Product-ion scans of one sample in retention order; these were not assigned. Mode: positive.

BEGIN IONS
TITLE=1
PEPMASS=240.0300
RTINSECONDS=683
176.0174 5
181.0762 22
194.0271 94
194.0808 6
198.0233 5
198.1036 5
204.0115 67
222.0219 100
222.1133 6
240.0324 42
END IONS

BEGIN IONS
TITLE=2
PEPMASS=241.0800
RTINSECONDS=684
87.0449 2
128.0708 2
138.0187 4
162.0550 100
180.0656 18
195.0304 3
205.0147 2
206.0450 3
223.0248 4
224.0554 15
END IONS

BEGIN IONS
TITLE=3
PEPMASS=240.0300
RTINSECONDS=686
166.0323 4
176.0160 5
181.0761 14
194.0272 79
194.0812 5
198.0223 4
204.0115 65
222.0220 100
222.1126 4
240.0325 38
END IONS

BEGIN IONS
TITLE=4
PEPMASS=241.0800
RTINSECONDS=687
87.0450 3
138.0187 4
162.0550 100
180.0656 20
195.0308 3
205.0143 3
206.0451 3
223.0253 5
224.0553 14
END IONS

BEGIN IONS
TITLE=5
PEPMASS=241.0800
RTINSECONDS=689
87.0449 2
138.0186 3
162.0550 100
180.0656 18
195.0305 3
205.0150 3
206.0450 3
223.0250 6
224.0554 15
END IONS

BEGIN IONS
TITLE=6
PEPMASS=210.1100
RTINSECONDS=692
91.0549 3
119.0495 4
151.0754 100
164.0165 4
168.1020 6
192.0114 17
193.0857 2
210.1122 4
END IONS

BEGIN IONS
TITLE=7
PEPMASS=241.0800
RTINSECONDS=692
87.0448 2
138.0188 4
162.0550 100
180.0656 17
195.0303 3
206.0447 2
223.0258 4
224.0553 16
END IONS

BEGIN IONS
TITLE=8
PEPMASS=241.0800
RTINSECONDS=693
87.0448 3
138.0188 3
162.0550 100
180.0656 19
206.0452 3
223.0255 2
224.0555 14
END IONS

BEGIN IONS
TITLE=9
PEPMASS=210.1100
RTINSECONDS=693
91.0550 3
119.0495 4
151.0754 100
164.0163 6
168.1021 7
192.0114 24
193.0857 2
210.1123 5
END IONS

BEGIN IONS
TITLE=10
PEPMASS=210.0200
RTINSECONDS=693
91.0549 3
119.0494 3
151.0755 100
164.0164 5
168.1019 7
192.0115 23
193.0862 2
210.0220 59
END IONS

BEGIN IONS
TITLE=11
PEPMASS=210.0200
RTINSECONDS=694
91.0549 2
119.0495 3
151.0755 100
164.0165 7
168.1019 8
192.0114 29
193.0860 2
210.0220 73
END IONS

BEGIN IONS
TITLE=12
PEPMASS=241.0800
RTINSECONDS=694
87.0450 2
138.0186 4
162.0550 100
180.0656 17
206.0448 3
223.0259 2
224.0553 15
END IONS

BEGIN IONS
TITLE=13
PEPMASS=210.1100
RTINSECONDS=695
91.0549 3
119.0496 4
151.0754 100
164.0163 8
168.1020 7
192.0114 33
210.1125 4
END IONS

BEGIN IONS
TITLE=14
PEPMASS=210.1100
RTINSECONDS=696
91.0551 2
119.0495 3
151.0755 100
164.0164 9
168.1020 6
192.0114 40
210.1121 5
END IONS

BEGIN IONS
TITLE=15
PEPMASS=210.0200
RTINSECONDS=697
91.0548 2
119.0495 3
151.0755 92
164.0164 8
168.1021 6
192.0114 38
210.0220 100
END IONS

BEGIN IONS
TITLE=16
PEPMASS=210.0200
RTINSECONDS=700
91.0549 2
119.0493 3
151.0755 91
164.0164 9
168.1020 7
192.0114 38
193.0861 2
210.0220 100
END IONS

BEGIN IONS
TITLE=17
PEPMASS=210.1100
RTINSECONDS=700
91.0549 2
119.0496 4
151.0754 100
164.0163 10
168.1020 7
192.0114 46
193.0859 2
210.1122 5
END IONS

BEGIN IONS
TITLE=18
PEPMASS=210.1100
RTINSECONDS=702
91.0549 2
119.0493 4
151.0754 100
164.0163 10
168.1020 7
192.0114 41
210.1122 5
END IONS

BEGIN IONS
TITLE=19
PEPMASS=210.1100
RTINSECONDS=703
91.0549 2
119.0495 4
151.0754 100
164.0164 7
168.1019 6
192.0114 36
193.0860 2
210.1124 5
END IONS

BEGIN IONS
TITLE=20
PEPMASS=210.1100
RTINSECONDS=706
91.0549 3
119.0496 4
151.0754 100
164.0164 6
168.1019 7
192.0114 28
193.0860 2
210.1124 6
END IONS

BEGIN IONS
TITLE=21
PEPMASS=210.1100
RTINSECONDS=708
91.0549 2
119.0495 3
151.0755 100
164.0163 5
168.1020 7
192.0114 24
193.0857 2
210.1122 5
END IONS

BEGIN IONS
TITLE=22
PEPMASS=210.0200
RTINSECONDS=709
91.0548 2
119.0495 4
151.0754 100
164.0163 5
168.1019 7
192.0114 18
210.0220 44
END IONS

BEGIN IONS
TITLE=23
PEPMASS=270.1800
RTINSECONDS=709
72.0815 3
84.0813 2
112.0763 2
126.0916 9
127.0867 2
183.1498 5
210.1613 3
211.1443 100
228.1706 82
270.1812 56
END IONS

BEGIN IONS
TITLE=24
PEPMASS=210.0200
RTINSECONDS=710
91.0549 3
119.0496 3
151.0754 100
164.0164 4
168.1019 7
192.0114 16
193.0858 2
210.0220 38
END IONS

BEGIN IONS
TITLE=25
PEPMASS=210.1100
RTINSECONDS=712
91.0549 2
119.0494 4
151.0754 100
164.0164 3
168.1020 7
192.0114 14
210.1125 4
END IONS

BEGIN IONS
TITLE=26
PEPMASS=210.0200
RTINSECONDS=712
91.0549 2
119.0495 4
151.0754 100
164.0162 3
168.1019 7
192.0114 12
193.0860 2
210.0220 33
END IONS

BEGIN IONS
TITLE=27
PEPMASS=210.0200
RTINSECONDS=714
91.0549 2
119.0496 4
151.0755 100
164.0166 3
168.1019 7
192.0115 11
210.0221 28
END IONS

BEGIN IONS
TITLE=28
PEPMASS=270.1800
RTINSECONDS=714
65.0161 3
84.0817 5
126.0916 10
183.1497 5
210.1600 3
211.1442 100
228.1707 88
228.1937 3
242.1860 5
270.1812 65
END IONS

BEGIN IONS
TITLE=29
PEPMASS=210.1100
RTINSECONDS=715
91.0549 2
119.0495 4
151.0755 100
164.0162 2
168.1020 7
192.0114 10
210.1125 4
END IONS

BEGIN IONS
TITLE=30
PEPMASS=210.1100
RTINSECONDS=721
91.0549 2
119.0495 4
121.0846 4
151.0755 100
164.0164 3
168.1020 7
192.0114 12
193.0860 2
210.1124 4
END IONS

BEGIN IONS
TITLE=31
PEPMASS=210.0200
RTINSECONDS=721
91.0548 2
119.0495 4
121.0845 4
151.0754 100
164.0164 3
168.1018 7
192.0113 11
210.0219 27
END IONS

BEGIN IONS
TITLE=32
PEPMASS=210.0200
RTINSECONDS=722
91.0548 2
119.0496 3
121.0845 6
151.0754 100
164.0165 5
168.1020 7
192.0114 18
193.0860 2
210.0220 43
END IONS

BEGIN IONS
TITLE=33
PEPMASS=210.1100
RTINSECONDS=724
91.0548 2
119.0495 4
120.0811 2
121.0845 8
151.0754 100
164.0164 12
167.0900 2
168.1020 7
192.0114 37
210.1124 5
END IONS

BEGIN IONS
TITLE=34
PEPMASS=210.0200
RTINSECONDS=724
91.0548 2
119.0494 3
120.0811 3
121.0845 7
151.0754 100
164.0165 12
168.1020 7
182.0272 3
192.0114 37
210.0220 80
END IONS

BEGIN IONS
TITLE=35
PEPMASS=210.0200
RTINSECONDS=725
119.0496 2
120.0812 2
121.0846 8
151.0755 60
164.0164 16
167.0899 2
168.1020 4
182.0271 3
192.0114 44
210.0220 100
END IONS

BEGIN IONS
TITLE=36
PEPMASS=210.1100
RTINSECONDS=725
119.0495 4
120.0811 5
121.0845 13
151.0755 100
164.0164 30
167.0898 4
168.1019 6
182.0270 6
192.0114 89
210.1122 4
END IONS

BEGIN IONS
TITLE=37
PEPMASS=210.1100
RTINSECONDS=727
120.0811 3
121.0845 11
151.0755 38
164.0165 36
167.0900 4
168.1019 2
182.0271 11
192.0114 100
210.1124 2
END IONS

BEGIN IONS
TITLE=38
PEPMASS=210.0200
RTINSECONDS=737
120.0812 11
121.0846 38
151.0755 12
164.0165 100
167.0900 10
182.0271 51
192.0114 83
192.0660 2
210.0221 59
END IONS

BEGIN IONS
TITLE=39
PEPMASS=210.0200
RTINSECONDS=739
120.0811 14
121.0845 42
151.0756 10
164.0164 100
164.0895 2
167.0898 14
182.0270 54
192.0114 80
192.0655 3
210.0219 40
END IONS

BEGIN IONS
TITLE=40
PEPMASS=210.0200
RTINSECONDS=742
120.0811 21
121.0845 68
138.0918 4
151.0754 15
164.0165 100
164.0900 4
167.0900 20
182.0271 50
192.0115 74
210.0220 30
END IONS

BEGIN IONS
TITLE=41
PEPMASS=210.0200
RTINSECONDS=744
120.0811 24
121.0845 83
138.0915 6
151.0754 16
164.0165 100
164.0900 4
167.0898 22
182.0270 54
192.0114 75
210.0220 29
END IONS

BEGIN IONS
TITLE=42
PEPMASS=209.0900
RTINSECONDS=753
70.0660 4
120.0812 39
125.0712 100
153.0660 27
166.0865 10
171.0763 2
181.1338 4
END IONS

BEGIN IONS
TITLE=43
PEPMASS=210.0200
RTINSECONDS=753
121.0846 19
125.0712 30
126.0749 32
151.0755 13
154.0695 11
164.0165 100
167.0894 6
182.0270 56
192.0114 82
210.0222 27
END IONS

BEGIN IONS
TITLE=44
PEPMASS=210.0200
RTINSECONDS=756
121.0846 8
125.0712 39
126.0748 44
151.0756 7
153.0660 9
154.0696 14
164.0164 100
182.0270 55
192.0114 73
210.0221 25
END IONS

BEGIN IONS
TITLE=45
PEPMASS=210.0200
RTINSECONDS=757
121.0847 4
125.0712 42
126.0748 47
151.0755 8
153.0661 9
154.0697 15
164.0165 100
182.0270 55
192.0114 73
210.0221 26
END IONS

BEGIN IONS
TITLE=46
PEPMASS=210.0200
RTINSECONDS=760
121.0847 2
125.0712 34
126.0748 39
151.0756 6
153.0661 6
154.0698 12
164.0165 100
182.0271 54
192.0114 77
210.0220 26
END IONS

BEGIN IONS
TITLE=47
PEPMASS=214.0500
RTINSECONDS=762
110.0610 4
156.1761 2
168.0480 100
168.0654 28
172.9527 4
186.0743 20
186.1113 2
190.9628 3
196.0956 35
214.0486 39
END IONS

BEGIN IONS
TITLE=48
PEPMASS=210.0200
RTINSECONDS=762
125.0712 25
126.0749 27
151.0759 4
153.0660 4
154.0698 8
164.0165 100
182.0271 52
192.0114 71
210.0220 24
END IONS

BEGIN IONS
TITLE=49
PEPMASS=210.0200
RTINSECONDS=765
125.0712 26
126.0748 28
150.0546 3
151.0755 6
153.0660 4
154.0695 10
164.0165 100
182.0271 54
192.0114 72
210.0221 25
END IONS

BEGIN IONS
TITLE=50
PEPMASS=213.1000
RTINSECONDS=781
126.0915 3
185.0712 6
195.0917 100
213.1021 57
END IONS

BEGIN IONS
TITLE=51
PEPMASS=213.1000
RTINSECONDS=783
185.0710 4
195.0918 100
213.1022 59
END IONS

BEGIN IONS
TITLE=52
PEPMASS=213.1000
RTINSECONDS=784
185.0708 3
195.0918 100
213.1021 65
END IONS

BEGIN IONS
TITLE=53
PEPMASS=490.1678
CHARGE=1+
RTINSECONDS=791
130.0505 54
168.0484 15
170.0644 11
220.0793 13
222.0595 14
238.0898 100
239.0847 74
281.0959 32
283.0744 96
404.4782 8
END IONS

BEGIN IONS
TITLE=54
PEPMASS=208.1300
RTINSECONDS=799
84.9604 2
134.0603 7
135.0683 8
136.0758 28
148.0753 8
149.1075 2
162.0912 9
164.1067 7
190.1223 10
208.1329 100
END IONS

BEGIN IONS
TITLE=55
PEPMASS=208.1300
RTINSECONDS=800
84.9605 2
134.0600 5
135.0681 9
136.0759 30
148.0759 8
149.1074 1
162.0914 10
164.1075 6
190.1228 11
208.1330 100
END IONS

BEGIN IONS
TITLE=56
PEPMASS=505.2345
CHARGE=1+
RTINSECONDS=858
84.9604 14
285.1128 15
294.2750 3
295.0968 15
303.1238 13
313.1069 100
313.1411 5
331.1174 75
END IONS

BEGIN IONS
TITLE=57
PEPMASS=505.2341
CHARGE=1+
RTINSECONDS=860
60.9243 2
84.9605 16
87.9382 2
245.9335 3
285.1129 20
295.0982 12
303.1222 19
313.1068 100
331.1177 67
END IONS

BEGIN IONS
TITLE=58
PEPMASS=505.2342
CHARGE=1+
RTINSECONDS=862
53.9252 3
84.9605 18
285.1128 19
295.0955 15
303.1225 17
306.7097 3
313.0706 4
313.1071 100
331.1178 72
395.7722 3
END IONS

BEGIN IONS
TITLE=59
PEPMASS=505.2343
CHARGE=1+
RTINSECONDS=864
84.9607 15
103.0860 3
285.1137 13
295.0985 14
303.1227 24
313.0718 4
313.1069 100
331.1171 72
END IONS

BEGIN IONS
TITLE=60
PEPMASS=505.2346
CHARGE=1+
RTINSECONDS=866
84.9609 17
184.1764 4
285.1118 13
295.0982 16
303.1241 14
313.1072 100
331.1176 85
END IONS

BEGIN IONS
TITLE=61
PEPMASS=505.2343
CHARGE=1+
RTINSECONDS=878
84.9604 17
102.9713 2
162.8969 2
228.7735 2
285.1121 15
295.0988 10
303.1218 17
313.1071 100
331.1176 80
385.2162 2
END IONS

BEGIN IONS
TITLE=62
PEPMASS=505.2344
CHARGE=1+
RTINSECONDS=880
84.9605 15
102.9710 3
267.1025 4
285.1114 16
295.0971 15
303.1221 16
313.1069 100
331.1176 77
END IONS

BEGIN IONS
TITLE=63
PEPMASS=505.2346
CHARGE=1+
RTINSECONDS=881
84.9605 14
102.9712 4
194.9285 3
267.1030 4
285.1113 15
295.0978 14
303.1232 17
313.1067 100
331.1174 80
390.0780 3
END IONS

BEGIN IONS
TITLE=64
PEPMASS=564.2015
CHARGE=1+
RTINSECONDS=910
174.0556 11
180.0664 12
202.0503 21
204.1025 4
220.0621 11
222.1124 100
288.0863 4
306.0973 4
441.1663 27
502.0068 3
END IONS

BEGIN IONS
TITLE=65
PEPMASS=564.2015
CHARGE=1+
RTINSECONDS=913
119.8357 5
174.0550 7
180.0657 16
202.0503 21
222.1129 100
271.9657 3
355.1250 5
394.0528 5
418.1743 5
441.1667 23
END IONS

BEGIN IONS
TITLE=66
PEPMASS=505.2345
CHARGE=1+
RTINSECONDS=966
82.1156 2
84.9606 20
224.8056 2
285.1123 9
295.0954 17
295.9563 2
303.1216 17
313.1069 100
331.1177 71
END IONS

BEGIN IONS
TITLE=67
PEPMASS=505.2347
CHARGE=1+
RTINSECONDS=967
84.9604 20
102.9710 3
130.0424 2
285.1124 14
295.0955 15
303.1219 17
313.1069 100
331.1175 72
400.7602 2
453.3388 2
END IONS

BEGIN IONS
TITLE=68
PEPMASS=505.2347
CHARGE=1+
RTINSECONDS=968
84.9607 20
138.9480 2
285.1126 16
295.0950 15
303.1219 15
313.1070 100
331.1179 76
END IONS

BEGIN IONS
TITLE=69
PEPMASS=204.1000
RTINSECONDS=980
86.0972 19
90.0557 1
102.0555 1
132.1019 1
158.1177 30
160.0758 4
162.0910 1
176.1068 3
186.0913 1
204.1020 100
END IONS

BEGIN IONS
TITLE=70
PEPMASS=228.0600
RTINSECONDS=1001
128.9511 25
146.9617 17
163.9404 54
164.1071 18
165.0905 32
181.9509 52
186.9567 6
193.0866 8
210.1495 7
228.0630 100
END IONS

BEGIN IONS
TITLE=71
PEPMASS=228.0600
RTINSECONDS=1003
128.9510 11
146.9616 19
163.9401 57
164.1075 27
165.0912 44
181.9508 64
186.9571 19
210.1497 9
211.0968 9
228.0630 100
END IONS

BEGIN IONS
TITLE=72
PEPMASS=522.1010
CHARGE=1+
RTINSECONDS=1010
178.8077 4
190.9489 4
236.0228 100
239.7894 4
254.0335 93
329.6872 4
362.3341 4
379.0606 16
397.0720 8
458.8603 5
END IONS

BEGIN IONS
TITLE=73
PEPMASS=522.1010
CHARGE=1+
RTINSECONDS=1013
60.9895 2
188.9350 3
200.0032 4
218.0122 3
236.0232 100
236.0464 4
254.0334 97
379.0621 11
397.0692 6
END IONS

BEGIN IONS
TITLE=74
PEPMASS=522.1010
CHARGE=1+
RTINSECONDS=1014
65.9587 2
144.0447 3
218.0138 4
236.0230 100
244.0539 3
251.0947 2
254.0337 81
379.0598 13
397.0705 6
END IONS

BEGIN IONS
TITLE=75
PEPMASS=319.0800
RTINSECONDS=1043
53.0230 6
152.0556 6
191.0697 8
195.9418 7
233.0814 100
267.8832 37
273.0766 8
285.8948 31
304.0794 52
END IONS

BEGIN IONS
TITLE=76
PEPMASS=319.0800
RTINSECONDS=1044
58.9275 6
184.2073 8
191.0703 25
233.0811 100
235.0614 8
259.0596 26
267.8841 39
285.8943 29
295.8789 7
304.0789 99
END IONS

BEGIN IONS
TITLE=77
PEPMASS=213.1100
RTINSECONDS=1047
83.0499 4
97.0290 5
123.0808 4
139.0391 100
139.0753 17
139.1119 3
167.1066 4
169.0860 8
195.1017 18
213.1121 20
END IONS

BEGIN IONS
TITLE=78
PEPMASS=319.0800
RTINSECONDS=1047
178.2029 7
191.0706 37
217.0499 15
233.0814 63
235.0611 15
259.0604 19
267.8830 29
285.8944 40
304.0790 100
END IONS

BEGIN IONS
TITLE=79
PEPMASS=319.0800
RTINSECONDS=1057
111.0082 20
158.9908 11
167.1048 10
191.0708 74
217.0500 51
235.0605 57
267.8829 53
285.8918 31
295.8790 13
304.0783 100
END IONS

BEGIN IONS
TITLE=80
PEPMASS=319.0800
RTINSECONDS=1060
191.0708 47
193.8990 10
217.0498 18
235.0612 42
267.8833 43
273.1238 10
273.2412 9
285.8953 20
301.0735 13
304.0797 100
END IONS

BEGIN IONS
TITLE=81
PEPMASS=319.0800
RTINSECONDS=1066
118.0422 7
191.0709 15
217.0494 23
235.0596 8
259.0606 10
267.8830 34
273.0555 11
285.8951 14
291.0643 21
304.0788 100
END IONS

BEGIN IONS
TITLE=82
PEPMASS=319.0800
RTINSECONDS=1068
111.0080 13
191.0706 55
217.0506 37
235.0604 49
259.0605 33
267.8831 20
273.0536 17
285.8940 30
291.0656 11
304.0786 100
END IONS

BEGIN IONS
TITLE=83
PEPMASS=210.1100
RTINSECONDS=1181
82.0659 3
150.0915 100
166.0630 3
168.1020 61
175.0671 3
192.1017 3
210.1127 12
END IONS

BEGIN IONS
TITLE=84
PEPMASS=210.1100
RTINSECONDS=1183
82.0659 3
150.0915 100
166.0624 3
168.1020 62
192.1023 3
210.1128 11
END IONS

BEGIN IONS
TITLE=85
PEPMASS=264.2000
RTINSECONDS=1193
101.0061 3
190.0500 9
218.0448 99
246.0397 100
246.1858 3
END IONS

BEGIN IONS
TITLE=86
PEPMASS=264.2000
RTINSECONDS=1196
101.0062 3
190.0497 9
218.0448 100
246.0397 93
246.1849 4
END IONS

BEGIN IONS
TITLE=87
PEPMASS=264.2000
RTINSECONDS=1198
101.0063 3
190.0501 8
218.0448 100
246.0397 99
246.1850 4
END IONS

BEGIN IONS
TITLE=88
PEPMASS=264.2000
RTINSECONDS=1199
101.0062 4
190.0500 9
218.0448 100
246.0397 98
246.1848 4
END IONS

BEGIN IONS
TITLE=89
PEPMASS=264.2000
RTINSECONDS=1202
101.0062 3
190.0503 8
218.0448 98
246.0398 100
246.1850 7
END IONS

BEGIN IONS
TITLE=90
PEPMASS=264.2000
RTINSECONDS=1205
101.0062 5
190.0502 7
218.0448 91
246.0398 100
246.1852 13
END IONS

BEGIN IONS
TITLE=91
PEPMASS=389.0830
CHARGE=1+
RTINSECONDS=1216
56.9660 7
63.0887 5
86.0974 14
89.0731 6
206.0501 10
250.0387 100
268.0491 93
280.2288 7
END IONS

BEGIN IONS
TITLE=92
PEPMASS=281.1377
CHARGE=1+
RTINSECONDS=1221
59.0501 4
138.0916 20
174.0551 100
182.0813 5
228.1019 27
246.1127 5
281.1360 48
END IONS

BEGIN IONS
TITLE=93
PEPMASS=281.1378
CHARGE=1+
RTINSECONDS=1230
59.0501 3
138.0914 36
164.0705 7
174.0551 100
182.0809 8
228.1024 27
246.1127 2
281.1358 90
END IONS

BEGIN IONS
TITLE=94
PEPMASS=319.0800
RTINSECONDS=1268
60.0560 4
105.1046 5
188.0717 7
206.0428 7
231.0652 100
259.0593 6
267.8836 24
273.0759 78
285.8942 26
301.0699 65
END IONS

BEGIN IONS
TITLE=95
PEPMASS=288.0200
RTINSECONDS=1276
125.0712 4
194.9973 5
195.0768 34
213.0076 33
221.0117 10
231.0176 28
239.0229 10
265.0018 83
283.0124 100
283.0438 4
END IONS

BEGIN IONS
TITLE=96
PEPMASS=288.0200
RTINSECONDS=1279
194.9981 3
195.0768 8
213.0068 42
221.0125 13
231.0181 32
239.0232 5
246.9920 10
265.0024 75
283.0126 100
283.0441 3
END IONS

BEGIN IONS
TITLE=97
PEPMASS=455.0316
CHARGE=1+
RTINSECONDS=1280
191.0351 3
213.0072 14
221.0136 6
231.0163 10
239.0246 2
246.9923 9
265.0020 74
283.0125 100
END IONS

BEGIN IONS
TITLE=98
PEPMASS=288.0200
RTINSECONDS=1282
130.0658 2
194.9962 3
195.0762 3
213.0070 40
221.0116 16
231.0177 31
239.0233 9
246.9939 3
265.0020 71
283.0126 100
END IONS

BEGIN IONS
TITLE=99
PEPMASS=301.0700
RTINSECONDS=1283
63.0935 5
63.9685 5
66.0773 4
116.0713 23
117.0742 9
217.0495 100
261.9670 7
301.0696 11
END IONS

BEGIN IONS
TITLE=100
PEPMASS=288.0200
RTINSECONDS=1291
130.0656 5
185.0717 3
194.9964 4
213.0067 31
221.0126 12
231.0177 29
239.0233 14
246.9918 10
265.0021 75
283.0126 100
END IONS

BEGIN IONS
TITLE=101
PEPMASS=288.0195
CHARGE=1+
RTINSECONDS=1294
130.0657 4
174.0548 3
194.9964 3
213.0068 33
221.0128 14
231.0173 30
239.0226 6
246.9919 6
265.0020 62
283.0124 100
END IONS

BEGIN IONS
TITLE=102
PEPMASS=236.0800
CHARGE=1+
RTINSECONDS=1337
134.0604 6
146.0603 10
150.0373 100
166.0323 4
176.0166 22
190.0683 7
194.0271 22
202.0619 4
219.0715 4
END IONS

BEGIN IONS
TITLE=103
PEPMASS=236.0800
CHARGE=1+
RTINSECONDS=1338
134.0603 8
146.0603 9
150.0373 100
166.0322 4
176.0166 20
176.0524 4
190.0687 7
194.0272 20
202.0628 4
219.0717 4
END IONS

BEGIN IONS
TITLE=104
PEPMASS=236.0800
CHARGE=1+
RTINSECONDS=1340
134.0605 5
146.0602 8
150.0373 100
176.0165 19
190.0691 7
193.0570 3
194.0273 19
202.0627 4
END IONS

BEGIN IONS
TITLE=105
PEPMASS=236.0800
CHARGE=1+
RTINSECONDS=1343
69.0345 2
134.0600 6
146.0598 9
150.0373 100
176.0165 22
176.0526 2
190.0684 8
194.0270 23
202.0625 6
END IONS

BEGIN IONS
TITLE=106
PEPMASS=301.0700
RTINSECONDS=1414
70.0662 30
176.0722 9
204.0657 8
217.0498 100
227.1176 75
255.1136 31
259.0608 29
301.0709 10
END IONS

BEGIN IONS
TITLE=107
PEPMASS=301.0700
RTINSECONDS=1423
70.0661 46
130.0655 5
142.1598 3
176.0709 16
204.0657 35
216.9194 3
217.0495 24
227.1180 100
255.1129 44
259.0609 6
END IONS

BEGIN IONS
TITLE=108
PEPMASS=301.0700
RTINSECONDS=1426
70.0661 42
130.0653 5
176.0707 13
204.0655 26
217.0494 23
227.1179 100
255.1122 46
259.0609 4
263.1581 3
273.1242 4
END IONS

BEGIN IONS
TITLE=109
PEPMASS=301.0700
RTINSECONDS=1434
70.0662 43
88.9360 5
125.0749 6
126.0779 6
176.0712 14
204.0659 31
217.0493 54
227.1179 100
255.1133 40
259.0611 12
END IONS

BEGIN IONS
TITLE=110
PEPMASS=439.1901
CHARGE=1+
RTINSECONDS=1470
252.0324 8
276.0684 22
306.1131 8
324.1228 11
375.1714 9
393.1783 43
397.1391 12
403.1664 46
421.1764 100
439.1844 52
END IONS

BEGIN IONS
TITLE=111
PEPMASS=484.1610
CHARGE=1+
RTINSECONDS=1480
86.0609 100
118.0324 6
134.0273 61
142.1684 4
146.0274 6
146.0610 17
160.0769 6
188.1075 41
287.7556 5
467.8159 5
END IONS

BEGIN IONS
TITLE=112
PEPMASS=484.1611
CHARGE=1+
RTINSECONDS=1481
72.0451 3
86.0609 100
118.0329 5
134.0272 48
134.0581 3
146.0601 8
166.0081 3
188.1069 40
220.0802 7
454.5329 4
END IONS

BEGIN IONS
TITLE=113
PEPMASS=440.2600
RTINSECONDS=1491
201.0664 8
222.1863 2
264.1963 9
266.1758 8
341.1748 2
381.2173 100
394.1837 6
422.1799 14
422.2409 3
440.2550 38
END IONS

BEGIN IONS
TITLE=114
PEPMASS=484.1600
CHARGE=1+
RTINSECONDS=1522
69.0347 5
86.0608 100
118.0652 5
134.0271 41
146.0274 4
146.0608 5
160.0760 5
188.1074 32
220.0798 6
383.9996 4
END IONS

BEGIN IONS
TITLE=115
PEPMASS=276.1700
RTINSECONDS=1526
169.0761 100
214.1227 14
223.1224 3
232.0432 3
241.1337 6
END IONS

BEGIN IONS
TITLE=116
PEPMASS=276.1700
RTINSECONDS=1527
169.0761 100
214.1228 13
223.1232 3
232.0427 2
241.1335 6
END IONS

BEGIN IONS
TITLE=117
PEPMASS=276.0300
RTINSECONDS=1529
169.0761 100
214.1227 13
223.1232 3
241.1337 5
276.0325 14
END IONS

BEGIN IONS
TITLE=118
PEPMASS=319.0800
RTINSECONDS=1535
61.0406 34
169.0762 23
229.0972 10
231.0658 21
241.0974 86
255.0656 32
256.0962 39
259.0605 30
273.0750 30
283.1077 100
END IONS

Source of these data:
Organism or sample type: Streptomyces coelicolor
MS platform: Diones UltiMate 3000
Preparation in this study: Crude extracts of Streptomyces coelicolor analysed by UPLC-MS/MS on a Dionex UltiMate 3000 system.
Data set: Streptomyces data August 2019
